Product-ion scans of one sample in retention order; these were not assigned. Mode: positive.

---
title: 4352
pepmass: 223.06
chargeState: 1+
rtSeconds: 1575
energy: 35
MZ: [183.11,207.06,208.07,209.05,210.03]
h: [34,999,213,106,23]

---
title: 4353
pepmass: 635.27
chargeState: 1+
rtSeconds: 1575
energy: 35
MZ: [468.17,480.36,589.21,607.28,617.19]
h: [58,26,33,80,999]

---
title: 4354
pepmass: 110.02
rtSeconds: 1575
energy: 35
MZ: [89.61,98.38]
h: [999,235]

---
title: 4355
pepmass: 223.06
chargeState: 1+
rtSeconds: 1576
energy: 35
MZ: [182.93,207.32,208.06,210.13]
h: [152,104,999,98]

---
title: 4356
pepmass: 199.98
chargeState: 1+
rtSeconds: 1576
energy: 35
MZ: [74.10,100.13,158.93,176.84]
h: [64,20,999,36]

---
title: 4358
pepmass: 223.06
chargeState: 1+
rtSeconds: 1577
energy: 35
MZ: [182.98,207.09,208.13,209.09]
h: [38,999,193,93]

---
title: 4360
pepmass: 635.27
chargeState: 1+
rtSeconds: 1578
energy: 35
MZ: [468.15,589.28,607.23,617.21]
h: [52,30,46,999]

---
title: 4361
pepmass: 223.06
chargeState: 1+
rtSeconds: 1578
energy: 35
MZ: [183.05,207.26,208.08,210.06]
h: [132,85,999,102]

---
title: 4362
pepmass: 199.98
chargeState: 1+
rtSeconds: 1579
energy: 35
MZ: [74.06,100.13,158.94,176.94]
h: [64,23,999,36]

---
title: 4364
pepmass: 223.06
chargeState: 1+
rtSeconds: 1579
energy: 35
MZ: [182.98,207.08,208.08,209.05,210.09]
h: [30,999,206,97,24]

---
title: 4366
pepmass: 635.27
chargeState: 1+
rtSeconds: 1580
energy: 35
MZ: [468.24,589.34,607.22,617.27]
h: [55,35,25,999]

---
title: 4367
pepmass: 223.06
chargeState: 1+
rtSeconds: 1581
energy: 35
MZ: [183.01,207.37,208.12,210.11]
h: [150,97,999,110]

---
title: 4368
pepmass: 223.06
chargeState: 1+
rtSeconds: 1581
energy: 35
MZ: [184.04,207.18,208.40,209.04,211.01]
h: [41,36,50,999,116]

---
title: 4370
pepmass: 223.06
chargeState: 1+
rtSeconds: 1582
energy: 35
MZ: [183.00,207.09,208.15,209.07,210.06]
h: [31,999,197,82,21]

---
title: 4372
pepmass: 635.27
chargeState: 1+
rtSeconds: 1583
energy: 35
MZ: [468.27,472.31,480.13,589.41,617.21]
h: [49,23,22,31,999]

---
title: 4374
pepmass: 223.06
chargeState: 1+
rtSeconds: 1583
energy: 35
MZ: [183.05,207.21,208.10,210.08]
h: [150,77,999,104]

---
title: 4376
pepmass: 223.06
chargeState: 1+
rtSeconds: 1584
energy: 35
MZ: [183.07,207.08,208.09,209.04]
h: [34,999,202,109]

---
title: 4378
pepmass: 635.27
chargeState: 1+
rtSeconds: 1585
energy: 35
MZ: [468.23,472.25,589.33,607.19,617.20]
h: [55,22,29,24,999]

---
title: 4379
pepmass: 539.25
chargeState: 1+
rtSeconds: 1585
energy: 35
MZ: [189.21,197.19,207.26,215.31,233.24,237.23,255.25,273.28,291.08,455.35,495.30,502.88,521.05]
h: [28,71,65,31,37,23,85,310,999,36,32,25,245]

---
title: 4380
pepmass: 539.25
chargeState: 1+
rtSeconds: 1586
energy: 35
MZ: [179.24,189.20,197.28,198.30,200.20,207.21,213.26,215.32,216.29,255.15,256.25,273.20,274.35,291.08,292.22,328.80,399.93,409.93,434.34,456.32,496.37,503.96,522.00,531.03]
h: [29,31,57,40,22,34,23,56,25,52,75,252,261,900,999,20,36,30,20,48,40,77,404,70]

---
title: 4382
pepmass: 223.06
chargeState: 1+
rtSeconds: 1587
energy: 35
MZ: [183.02,207.11,208.13,209.09]
h: [30,999,186,96]

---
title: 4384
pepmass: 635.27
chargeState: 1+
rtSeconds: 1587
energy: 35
MZ: [468.27,480.18,589.26,607.27,617.23]
h: [58,25,33,28,999]

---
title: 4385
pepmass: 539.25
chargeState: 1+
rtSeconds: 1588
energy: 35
MZ: [197.34,198.19,199.11,208.24,273.23,274.16,275.30,291.09,292.15,293.23,457.19,523.24]
h: [32,25,25,25,25,45,71,59,132,164,26,999]

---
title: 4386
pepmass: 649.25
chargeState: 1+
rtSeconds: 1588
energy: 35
MZ: [277.21,414.27,496.38,514.29,605.26,623.32,633.23]
h: [39,317,81,186,62,41,999]

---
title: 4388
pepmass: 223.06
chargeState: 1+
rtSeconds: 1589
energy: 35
MZ: [182.98,207.07,208.08,209.07,210.01]
h: [35,999,192,116,20]

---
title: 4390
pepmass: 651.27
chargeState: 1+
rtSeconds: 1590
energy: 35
MZ: [277.22,414.28,496.25,514.16,605.24,623.29,633.25]
h: [40,294,93,210,66,25,999]

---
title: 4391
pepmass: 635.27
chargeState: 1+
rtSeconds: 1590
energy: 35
MZ: [468.26,480.19,498.07,589.18,607.34,617.24]
h: [68,29,21,22,27,999]

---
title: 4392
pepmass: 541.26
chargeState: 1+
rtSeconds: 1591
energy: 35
MZ: [198.19,199.27,207.15,208.47,273.19,274.23,275.25,291.23,292.34,293.18,497.60,505.23,523.27]
h: [43,21,21,25,35,53,48,56,89,150,20,20,999]

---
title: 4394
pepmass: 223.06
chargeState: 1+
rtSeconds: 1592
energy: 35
MZ: [183.03,207.09,208.14,209.08]
h: [32,999,194,95]

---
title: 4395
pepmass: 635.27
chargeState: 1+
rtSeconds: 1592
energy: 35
MZ: [468.29,480.33,589.24,607.24,617.25]
h: [63,37,29,26,999]

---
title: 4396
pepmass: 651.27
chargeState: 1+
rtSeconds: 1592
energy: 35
MZ: [277.14,414.23,496.29,514.19,605.21,623.12,633.19]
h: [45,294,75,170,46,23,999]

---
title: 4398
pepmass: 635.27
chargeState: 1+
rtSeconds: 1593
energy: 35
MZ: [469.25,481.36,590.21,608.34,618.22]
h: [50,30,27,23,999]

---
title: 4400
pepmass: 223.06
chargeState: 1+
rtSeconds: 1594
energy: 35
MZ: [183.00,207.08,208.12,209.14]
h: [26,999,194,97]

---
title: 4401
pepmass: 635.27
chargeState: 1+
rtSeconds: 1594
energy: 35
MZ: [468.25,480.14,617.26]
h: [59,24,999]

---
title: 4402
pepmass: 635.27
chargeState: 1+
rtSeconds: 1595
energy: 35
MZ: [469.29,590.24,618.21]
h: [40,29,999]

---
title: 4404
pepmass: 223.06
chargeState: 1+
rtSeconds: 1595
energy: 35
MZ: [183.06,206.98,208.10,210.01]
h: [167,58,999,90]

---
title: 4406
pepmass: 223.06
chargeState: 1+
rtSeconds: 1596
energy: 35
MZ: [182.95,207.08,208.06,209.06]
h: [29,999,191,101]

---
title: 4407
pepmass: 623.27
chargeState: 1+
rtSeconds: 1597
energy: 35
MZ: [442.24,460.19,468.22,486.28,577.22,587.22,605.19]
h: [31,59,91,25,76,149,999]

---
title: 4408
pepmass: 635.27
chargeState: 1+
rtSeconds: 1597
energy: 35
MZ: [468.18,480.21,589.31,617.23]
h: [68,21,27,999]

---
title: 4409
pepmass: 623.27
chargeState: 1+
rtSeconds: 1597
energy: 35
MZ: [443.32,461.31,468.16,469.23,487.22,578.34,588.22,606.22]
h: [21,42,23,53,22,70,115,999]

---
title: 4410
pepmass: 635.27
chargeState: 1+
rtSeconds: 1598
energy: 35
MZ: [469.22,481.24,590.38,608.35,618.26]
h: [47,21,27,35,999]

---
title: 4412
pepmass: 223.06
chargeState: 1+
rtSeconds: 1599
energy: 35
MZ: [183.06,207.06,208.09,209.08,210.11]
h: [28,999,199,109,23]

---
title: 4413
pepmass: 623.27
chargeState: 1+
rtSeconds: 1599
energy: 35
MZ: [442.26,460.22,468.18,486.20,577.27,587.15,605.14]
h: [27,57,91,35,79,133,999]

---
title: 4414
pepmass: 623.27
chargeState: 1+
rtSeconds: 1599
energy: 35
MZ: [460.25,461.23,468.17,469.20,487.11,578.38,587.65,588.35,606.17]
h: [22,46,26,67,24,92,28,106,999]

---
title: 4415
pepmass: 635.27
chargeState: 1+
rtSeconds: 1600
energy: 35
MZ: [468.17,480.31,589.36,617.24]
h: [73,29,26,999]

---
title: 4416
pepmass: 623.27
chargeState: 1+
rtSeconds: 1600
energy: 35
MZ: [462.25,469.11,470.20,488.34,579.26,589.11,607.17]
h: [30,44,52,22,67,137,999]

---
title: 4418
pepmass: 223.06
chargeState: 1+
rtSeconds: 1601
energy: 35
MZ: [183.11,207.08,208.09,209.08]
h: [28,999,169,94]

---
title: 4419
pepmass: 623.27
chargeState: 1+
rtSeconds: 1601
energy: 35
MZ: [442.26,460.21,468.15,486.30,577.31,587.16,605.20]
h: [27,66,87,24,77,112,999]

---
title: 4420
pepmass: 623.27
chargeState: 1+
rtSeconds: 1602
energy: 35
MZ: [443.31,460.33,461.34,468.25,469.16,487.23,578.31,588.08,605.53,606.24]
h: [31,28,50,31,78,26,80,135,155,999]

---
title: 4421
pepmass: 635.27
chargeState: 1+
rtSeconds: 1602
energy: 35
MZ: [398.34,468.33,480.26,589.27,617.23]
h: [21,66,26,22,999]

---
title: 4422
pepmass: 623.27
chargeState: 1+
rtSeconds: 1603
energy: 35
MZ: [461.22,462.31,469.14,470.26,579.27,589.16,607.17]
h: [20,26,35,41,74,90,999]

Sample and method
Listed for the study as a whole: Physcomitrium patens, blank sample
Mass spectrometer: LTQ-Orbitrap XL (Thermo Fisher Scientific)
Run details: organism: Physcomitrium patens; tissue: gametophore; treatment: 14C treatment; strain: Gransden
Study: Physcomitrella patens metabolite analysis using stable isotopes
